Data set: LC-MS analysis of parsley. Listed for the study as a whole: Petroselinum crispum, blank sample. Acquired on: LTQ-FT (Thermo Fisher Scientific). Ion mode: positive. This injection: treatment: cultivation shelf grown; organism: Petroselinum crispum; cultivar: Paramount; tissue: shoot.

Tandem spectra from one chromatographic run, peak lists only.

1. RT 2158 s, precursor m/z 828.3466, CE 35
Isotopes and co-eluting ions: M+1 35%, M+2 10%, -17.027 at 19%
abundant (over 30%): 779.013; 798.758; 810.321; 707.229; 784.678. less abundant (10 to 30%): 746.333; 773.721; 741.471; 727.342; 769.763; 500.204; 578.082; 408.404; 793.224.

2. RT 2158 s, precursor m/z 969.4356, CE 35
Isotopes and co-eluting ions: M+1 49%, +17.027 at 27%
abundant (over 30%): 904.800; 793.429; 287.310; 916.728; 685.236; 927.573; 675.176; 947.480; 493.216; 951.352; 720.270; 543.322. less abundant (10 to 30%): 537.690; 357.426.

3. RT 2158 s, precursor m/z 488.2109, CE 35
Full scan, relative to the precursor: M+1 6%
abundant (over 30%): 161.069; 144.088; 145.064; 470.251. less abundant (10 to 30%): 162.060; 469.323; 308.224. low abundance (up to 10%): 479.242; 341.000; 365.080; 327.237; 478.476; 439.246; 366.410.

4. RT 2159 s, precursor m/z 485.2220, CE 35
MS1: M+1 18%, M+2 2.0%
abundant (over 30%): 468.327; 338.923; 320.926; 321.857; 339.830; 146.843. less abundant (10 to 30%): 304.990; 450.215; 306.089; 162.818; 309.303; 320.253; 152.115; 147.910.

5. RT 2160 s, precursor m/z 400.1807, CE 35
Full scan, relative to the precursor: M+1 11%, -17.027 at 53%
abundant (over 30%): 364.873; 347.145; 135.016. less abundant (10 to 30%): 231.063; 382.877. low abundance (up to 10%): 213.038; 243.111.

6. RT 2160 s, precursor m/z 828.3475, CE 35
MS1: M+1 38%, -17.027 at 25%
abundant (over 30%): 773.247; 779.194; 819.382. less abundant (10 to 30%): 810.487; 740.993; 766.820; 741.980; 769.967; 792.399; 689.293; 615.470; 750.564. low abundance (up to 10%): 595.155; 621.395.

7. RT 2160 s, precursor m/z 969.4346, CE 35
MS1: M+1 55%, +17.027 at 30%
abundant (over 30%): 955.357; 797.352; 951.414. less abundant (10 to 30%): 879.396; 745.510; 612.874; 511.200; 933.527; 952.594; 789.485; 950.424; 652.430; 527.915; 925.368.

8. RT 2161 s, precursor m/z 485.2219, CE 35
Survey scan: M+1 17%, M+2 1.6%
abundant (over 30%): 468.149; 320.937; 450.174. less abundant (10 to 30%): 322.094; 338.977; 339.923; 147.083. low abundance (up to 10%): 454.775; 319.994; 306.222; 477.359; 169.947; 147.974; 308.941.

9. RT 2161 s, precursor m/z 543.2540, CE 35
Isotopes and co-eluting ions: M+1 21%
abundant (over 30%): 161.041. low abundance (up to 10%): 381.057; 379.154; 525.164; 367.016; 378.107.

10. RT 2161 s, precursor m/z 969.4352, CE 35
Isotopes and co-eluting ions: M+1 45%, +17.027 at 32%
abundant (over 30%): 924.091; 793.401; 806.721; 804.107. less abundant (10 to 30%): 819.103; 792.478; 951.221; 785.677; 503.076; 541.180; 581.291; 645.578; 924.851. low abundance (up to 10%): 536.513.

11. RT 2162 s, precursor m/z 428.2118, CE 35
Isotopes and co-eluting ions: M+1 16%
abundant (over 30%): 134.988; 347.069; 364.885; 231.068; 213.079; 382.101. less abundant (10 to 30%): 243.046; 410.356; 329.036; 265.120; 418.801; 409.722. low abundance (up to 10%): 180.207; 269.166.

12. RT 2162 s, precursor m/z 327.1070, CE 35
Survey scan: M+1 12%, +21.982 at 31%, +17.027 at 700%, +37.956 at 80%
abundant (over 30%): 270.214; 309.192; 299.101; 250.923; 269.210; 215.082; 233.015. less abundant (10 to 30%): 281.255; 290.941; 133.082; 175.004; 310.231; 271.259; 283.238.

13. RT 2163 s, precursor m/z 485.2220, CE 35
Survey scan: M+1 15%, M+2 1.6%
abundant (over 30%): 468.259; 339.018; 321.853. less abundant (10 to 30%): 320.810; 339.845; 147.056; 450.373; 306.213; 170.215; 308.139; 148.007; 467.252; 305.255; 432.268.

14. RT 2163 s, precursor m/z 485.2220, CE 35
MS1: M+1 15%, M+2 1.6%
abundant (over 30%): 160.978; 144.055. less abundant (10 to 30%): 469.110; 468.309; 322.241. low abundance (up to 10%): 451.361; 470.520; 443.336; 340.043; 441.024; 147.126; 305.082; 323.220; 308.935.

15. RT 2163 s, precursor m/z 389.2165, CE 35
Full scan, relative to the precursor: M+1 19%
abundant (over 30%): 227.150; 191.150. less abundant (10 to 30%): 209.073. low abundance (up to 10%): 371.154; 173.124; 163.109; 345.284.

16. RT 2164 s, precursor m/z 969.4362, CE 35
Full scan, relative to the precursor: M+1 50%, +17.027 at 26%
abundant (over 30%): 912.411; 952.244; 757.404. less abundant (10 to 30%): 838.472; 452.711; 689.875; 553.665; 468.401; 644.076; 822.935; 888.648; 934.360; 952.887. low abundance (up to 10%): 648.138.

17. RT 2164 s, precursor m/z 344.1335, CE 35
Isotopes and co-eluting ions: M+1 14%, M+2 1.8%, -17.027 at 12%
abundant (over 30%): 165.006; 146.997. less abundant (10 to 30%): 309.033; 180.015; 166.064. low abundance (up to 10%): 148.004; 181.929; 310.061.

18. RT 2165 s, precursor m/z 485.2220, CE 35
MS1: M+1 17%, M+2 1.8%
abundant (over 30%): 161.038; 144.010; 468.380. less abundant (10 to 30%): 469.390. low abundance (up to 10%): 443.211; 322.934; 451.208; 322.264; 142.975; 321.046; 152.118; 339.176; 285.235; 425.355.

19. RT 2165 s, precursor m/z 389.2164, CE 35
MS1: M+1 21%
abundant (over 30%): 227.133. less abundant (10 to 30%): 191.096; 209.130. low abundance (up to 10%): 173.197; 371.225; 163.152.

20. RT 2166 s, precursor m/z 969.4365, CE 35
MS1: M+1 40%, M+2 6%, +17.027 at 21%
abundant (over 30%): 703.131; 826.391; 581.342; 482.095; 951.344; 584.539; 681.042; 619.366; 911.911; 658.237; 786.459; 808.191; 742.344. less abundant (10 to 30%): 800.762.

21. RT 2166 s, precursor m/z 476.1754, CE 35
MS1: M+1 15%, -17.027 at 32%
abundant (over 30%): 279.047; 164.943; 146.953; 309.044; 458.061; 326.773; 347.230; 189.020. less abundant (10 to 30%): 328.135; 296.683; 345.304; 346.281; 261.019; 344.201.

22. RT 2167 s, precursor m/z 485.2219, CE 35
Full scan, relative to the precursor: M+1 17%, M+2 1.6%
abundant (over 30%): 160.985; 144.143; 469.357. less abundant (10 to 30%): 322.918; 143.073; 443.303. low abundance (up to 10%): 322.120; 163.086; 340.950; 325.189; 147.133; 468.419; 451.163; 305.252.

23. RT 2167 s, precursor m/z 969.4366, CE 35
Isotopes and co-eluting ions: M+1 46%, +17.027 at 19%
abundant (over 30%): 905.526; 734.318; 530.868; 952.463; 726.488; 808.607; 953.632; 637.968. less abundant (10 to 30%): 537.617; 837.515; 770.201; 940.400; 352.277; 331.000.

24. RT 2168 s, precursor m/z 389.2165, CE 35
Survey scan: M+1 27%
abundant (over 30%): 227.036; 191.137. less abundant (10 to 30%): 371.172; 209.147. low abundance (up to 10%): 173.190; 345.245; 163.174.

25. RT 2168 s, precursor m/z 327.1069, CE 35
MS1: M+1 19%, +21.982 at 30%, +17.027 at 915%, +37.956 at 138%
abundant (over 30%): 270.234; 309.183; 298.879; 251.005; 269.089. less abundant (10 to 30%): 233.125; 215.136; 310.193; 308.380; 246.035. low abundance (up to 10%): 177.156; 165.217; 228.152; 271.182.

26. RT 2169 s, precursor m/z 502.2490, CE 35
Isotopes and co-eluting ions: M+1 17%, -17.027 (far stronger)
abundant (over 30%): 484.301. less abundant (10 to 30%): 466.247; 492.884. low abundance (up to 10%): 466.902.

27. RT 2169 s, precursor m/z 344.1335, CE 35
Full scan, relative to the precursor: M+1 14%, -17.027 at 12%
abundant (over 30%): 165.001; 146.969. less abundant (10 to 30%): 309.003; 166.063; 179.988. low abundance (up to 10%): 181.953; 147.977; 326.729.

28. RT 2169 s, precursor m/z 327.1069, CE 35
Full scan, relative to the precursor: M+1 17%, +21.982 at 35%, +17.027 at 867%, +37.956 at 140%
abundant (over 30%): 309.128; 299.288; 250.875. less abundant (10 to 30%): 233.017; 281.283; 165.109; 215.018; 175.077; 271.277. low abundance (up to 10%): 239.186; 297.357; 228.155; 177.050; 133.023.

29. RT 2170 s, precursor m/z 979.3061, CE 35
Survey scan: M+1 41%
abundant (over 30%): 741.452; 933.740; 329.152; 729.789; 817.565; 864.558. less abundant (10 to 30%): 755.541; 362.081; 841.666; 624.536; 803.624; 652.624; 599.547; 349.334.

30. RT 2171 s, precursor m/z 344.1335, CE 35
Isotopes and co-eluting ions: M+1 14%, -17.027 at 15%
abundant (over 30%): 164.985; 146.983. less abundant (10 to 30%): 309.021; 179.970; 181.907.

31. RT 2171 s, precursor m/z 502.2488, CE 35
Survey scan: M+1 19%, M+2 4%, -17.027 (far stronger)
abundant (over 30%): 484.246; 466.366. low abundance (up to 10%): 493.099; 448.044.

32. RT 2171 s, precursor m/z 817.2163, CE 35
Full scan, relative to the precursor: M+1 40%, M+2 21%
abundant (over 30%): 287.093.

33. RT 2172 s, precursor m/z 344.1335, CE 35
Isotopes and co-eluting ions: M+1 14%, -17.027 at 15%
abundant (over 30%): 164.954; 146.989. less abundant (10 to 30%): 309.039; 166.003; 180.046; 148.079. low abundance (up to 10%): 181.915; 310.052.

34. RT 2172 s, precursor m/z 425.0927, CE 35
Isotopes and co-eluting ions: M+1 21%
abundant (over 30%): 407.117; 337.186; 352.071; 406.290; 343.041; 389.094. less abundant (10 to 30%): 303.107; 379.199; 262.225; 263.196; 231.155; 318.116; 319.211; 255.107.

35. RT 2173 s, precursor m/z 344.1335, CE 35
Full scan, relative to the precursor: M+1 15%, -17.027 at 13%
abundant (over 30%): 165.008; 146.964. less abundant (10 to 30%): 309.146; 180.012. low abundance (up to 10%): 181.977.

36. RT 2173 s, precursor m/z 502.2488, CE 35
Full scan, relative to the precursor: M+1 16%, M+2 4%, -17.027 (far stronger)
abundant (over 30%): 484.179. less abundant (10 to 30%): 466.315.

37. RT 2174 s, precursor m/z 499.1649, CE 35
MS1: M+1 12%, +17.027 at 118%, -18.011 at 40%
abundant (over 30%): 191.185. less abundant (10 to 30%): 173.149; 481.285. low abundance (up to 10%): 480.263; 255.067; 489.872; 291.128; 365.222; 455.191; 463.234; 337.219.

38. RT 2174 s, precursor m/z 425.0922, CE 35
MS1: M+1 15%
abundant (over 30%): 407.164; 406.425; 337.160; 352.130; 343.076; 388.994. less abundant (10 to 30%): 231.005; 262.132; 379.053; 303.268; 248.972; 319.165; 263.072; 270.127.

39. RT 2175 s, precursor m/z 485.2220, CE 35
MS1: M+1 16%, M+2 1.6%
abundant (over 30%): 338.874; 321.023; 146.999; 309.028. less abundant (10 to 30%): 305.127; 320.168; 162.836. low abundance (up to 10%): 308.113; 145.032; 467.015; 302.855; 322.971; 322.322; 466.250.

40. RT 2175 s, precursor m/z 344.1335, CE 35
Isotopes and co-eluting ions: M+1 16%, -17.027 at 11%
abundant (over 30%): 164.968; 147.044. less abundant (10 to 30%): 308.891; 180.078. low abundance (up to 10%): 181.971.

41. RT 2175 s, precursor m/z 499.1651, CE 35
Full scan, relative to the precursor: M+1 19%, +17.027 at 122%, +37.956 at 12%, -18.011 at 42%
abundant (over 30%): 191.187. less abundant (10 to 30%): 173.078. low abundance (up to 10%): 481.326; 291.101; 480.545; 490.295; 365.173; 412.150.

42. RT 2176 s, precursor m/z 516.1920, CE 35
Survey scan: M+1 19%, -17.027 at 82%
abundant (over 30%): 472.326; 424.881; 443.306. less abundant (10 to 30%): 304.978; 310.301; 407.223; 498.338; 231.109. low abundance (up to 10%): 428.246; 389.203; 429.279; 497.666; 292.358; 317.224.

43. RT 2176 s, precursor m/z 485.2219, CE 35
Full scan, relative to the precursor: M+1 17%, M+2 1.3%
abundant (over 30%): 320.828; 338.839; 146.957; 305.106. less abundant (10 to 30%): 162.876; 309.158. low abundance (up to 10%): 302.900; 144.905; 322.394; 323.030; 467.146; 466.545; 287.131.

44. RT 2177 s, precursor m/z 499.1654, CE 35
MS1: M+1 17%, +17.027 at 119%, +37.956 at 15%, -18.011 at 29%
abundant (over 30%): 191.195. less abundant (10 to 30%): 173.107. low abundance (up to 10%): 291.142; 480.512; 365.198; 481.272; 412.240; 463.179; 149.160.

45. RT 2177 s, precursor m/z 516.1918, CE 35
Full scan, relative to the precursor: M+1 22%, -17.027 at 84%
abundant (over 30%): 424.963; 472.339; 407.004; 230.957; 389.092; 304.939; 443.392. less abundant (10 to 30%): 320.724; 424.356; 310.236; 455.373; 249.159; 292.213. low abundance (up to 10%): 405.987.

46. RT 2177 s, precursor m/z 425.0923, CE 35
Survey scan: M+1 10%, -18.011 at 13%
abundant (over 30%): 406.844; 388.928. less abundant (10 to 30%): 352.093; 337.168; 303.178; 231.032; 248.928. low abundance (up to 10%): 343.103; 379.148; 262.105; 261.176; 263.190; 381.230; 227.008.

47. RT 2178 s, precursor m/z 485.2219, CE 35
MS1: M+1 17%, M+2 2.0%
abundant (over 30%): 338.863; 320.947; 147.021; 309.026. less abundant (10 to 30%): 305.083; 162.923; 308.311; 322.815. low abundance (up to 10%): 320.106; 303.076; 467.123; 144.986; 466.422; 241.101.

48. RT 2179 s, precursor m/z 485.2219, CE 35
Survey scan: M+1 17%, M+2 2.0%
abundant (over 30%): 325.251; 335.189. less abundant (10 to 30%): 341.050; 469.507; 442.796; 470.417; 340.305; 441.236; 144.134. low abundance (up to 10%): 310.975; 421.909; 322.934; 363.156; 451.002.

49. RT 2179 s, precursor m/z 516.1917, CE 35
abundant (over 30%): 424.969; 407.012; 304.963; 389.006; 231.073; 249.002. less abundant (10 to 30%): 424.281; 472.355; 302.934; 406.305; 443.309; 320.817; 260.952. low abundance (up to 10%): 287.050.

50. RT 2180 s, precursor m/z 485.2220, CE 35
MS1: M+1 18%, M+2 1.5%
abundant (over 30%): 325.222. less abundant (10 to 30%): 469.400; 335.236; 468.569; 443.182; 308.182; 339.844. low abundance (up to 10%): 470.367; 160.852; 322.171; 355.308; 311.383; 338.938; 478.336.

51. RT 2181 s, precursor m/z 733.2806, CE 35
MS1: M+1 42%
abundant (over 30%): 716.391; 331.182. less abundant (10 to 30%): 463.393; 313.296; 715.404. low abundance (up to 10%): 601.359; 676.411; 244.172; 271.145; 688.468; 584.461; 446.265.

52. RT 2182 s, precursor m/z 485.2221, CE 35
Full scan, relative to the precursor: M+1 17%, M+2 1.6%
abundant (over 30%): 325.248. less abundant (10 to 30%): 468.392; 469.290; 335.166; 443.222. low abundance (up to 10%): 442.540; 320.939; 334.235; 321.887; 441.249; 338.867; 307.258; 399.041; 417.771.

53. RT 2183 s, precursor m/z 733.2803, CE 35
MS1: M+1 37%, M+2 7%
abundant (over 30%): 716.385; 331.213. less abundant (10 to 30%): 463.281; 313.191; 601.469; 715.728. low abundance (up to 10%): 676.317; 244.103; 271.030; 584.438; 583.382; 446.341; 295.264.

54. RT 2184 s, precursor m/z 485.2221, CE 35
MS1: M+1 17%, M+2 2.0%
abundant (over 30%): 320.878; 468.325; 339.950; 339.115; 321.854; 335.091; 308.215; 306.080; 309.250; 310.053; 333.183; 323.816; 467.490; 305.140.

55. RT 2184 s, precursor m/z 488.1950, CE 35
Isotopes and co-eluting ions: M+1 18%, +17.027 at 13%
abundant (over 30%): 470.335; 341.189; 359.230; 326.229; 323.177; 145.084. less abundant (10 to 30%): 325.249; 413.318; 308.255; 335.145; 170.075; 441.978; 259.139; 310.163.

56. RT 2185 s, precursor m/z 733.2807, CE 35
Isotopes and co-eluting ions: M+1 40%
abundant (over 30%): 716.373; 331.306. less abundant (10 to 30%): 463.338; 313.245; 676.369; 715.718; 601.438; 244.178. low abundance (up to 10%): 271.219; 556.353; 295.197; 446.390; 688.353.

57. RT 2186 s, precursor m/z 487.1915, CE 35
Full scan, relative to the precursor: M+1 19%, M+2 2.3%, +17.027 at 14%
abundant (over 30%): 470.255; 341.233; 359.165; 323.260; 326.249; 325.163; 274.152; 413.227. less abundant (10 to 30%): 452.358; 356.039; 144.958; 444.407; 289.173; 471.310.

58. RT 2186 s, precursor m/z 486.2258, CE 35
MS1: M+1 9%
abundant (over 30%): 335.079; 468.243; 308.238; 320.872; 340.064; 467.279; 339.044. less abundant (10 to 30%): 333.240; 322.051; 476.974; 336.062; 354.178; 288.149; 306.153.

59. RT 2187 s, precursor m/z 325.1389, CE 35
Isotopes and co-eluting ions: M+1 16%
abundant (over 30%): 307.121. less abundant (10 to 30%): 268.145; 191.061. low abundance (up to 10%): 269.254.

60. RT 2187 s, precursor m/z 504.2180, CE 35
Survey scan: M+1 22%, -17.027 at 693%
abundant (over 30%): 486.243. less abundant (10 to 30%): 335.130; 484.988; 468.431; 467.300; 487.280; 364.978. low abundance (up to 10%): 459.278; 497.572; 494.903; 372.356; 429.996; 336.217; 450.082.
